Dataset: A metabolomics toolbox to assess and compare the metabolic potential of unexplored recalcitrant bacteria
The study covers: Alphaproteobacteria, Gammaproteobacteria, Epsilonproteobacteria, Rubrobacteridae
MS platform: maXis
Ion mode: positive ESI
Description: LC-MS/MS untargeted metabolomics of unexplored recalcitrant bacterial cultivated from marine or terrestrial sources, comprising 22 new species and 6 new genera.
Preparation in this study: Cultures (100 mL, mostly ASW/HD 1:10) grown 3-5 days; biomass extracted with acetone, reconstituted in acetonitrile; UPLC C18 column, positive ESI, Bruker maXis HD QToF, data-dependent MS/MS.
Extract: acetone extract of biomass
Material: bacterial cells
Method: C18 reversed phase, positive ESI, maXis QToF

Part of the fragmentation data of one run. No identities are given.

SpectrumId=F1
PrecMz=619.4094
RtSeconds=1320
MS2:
618.4013 [9]
618.9031 [6]
619.4099 [100]

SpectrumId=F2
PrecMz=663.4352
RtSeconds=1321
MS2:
661.3881 [2]
663.4358 [100]

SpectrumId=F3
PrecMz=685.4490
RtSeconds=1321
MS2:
683.4361 [2]
685.4501 [100]

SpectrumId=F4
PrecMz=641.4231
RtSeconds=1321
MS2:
639.4053 [2]
641.4226 [100]

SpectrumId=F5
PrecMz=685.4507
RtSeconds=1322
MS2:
309.2799 [2]
683.1199 [2]
683.4135 [2]
685.4481 [100]

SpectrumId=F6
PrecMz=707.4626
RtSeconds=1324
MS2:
706.4550 [17]
706.9549 [14]
707.4626 [100]

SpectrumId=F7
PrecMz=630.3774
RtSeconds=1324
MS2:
532.4142 [5]
627.9079 [5]
628.4159 [10]
630.3772 [100]

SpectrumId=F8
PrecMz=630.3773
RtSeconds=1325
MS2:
532.4124 [4]
628.4124 [6]
630.3768 [100]

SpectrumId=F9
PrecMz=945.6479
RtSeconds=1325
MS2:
148.9264 [5]
485.3610 [4]
943.6686 [19]
945.6478 [100]

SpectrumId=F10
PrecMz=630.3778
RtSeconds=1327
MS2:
62.9815 [2]
140.9590 [3]
532.4100 [6]
612.3683 [2]
628.4149 [4]
630.3766 [100]

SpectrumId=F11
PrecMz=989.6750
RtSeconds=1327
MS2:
987.6910 [8]
989.6754 [100]

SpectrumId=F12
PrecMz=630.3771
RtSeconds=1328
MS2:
62.9817 [3]
140.9597 [3]
532.4078 [5]
627.9122 [3]
628.4200 [4]
630.3765 [100]
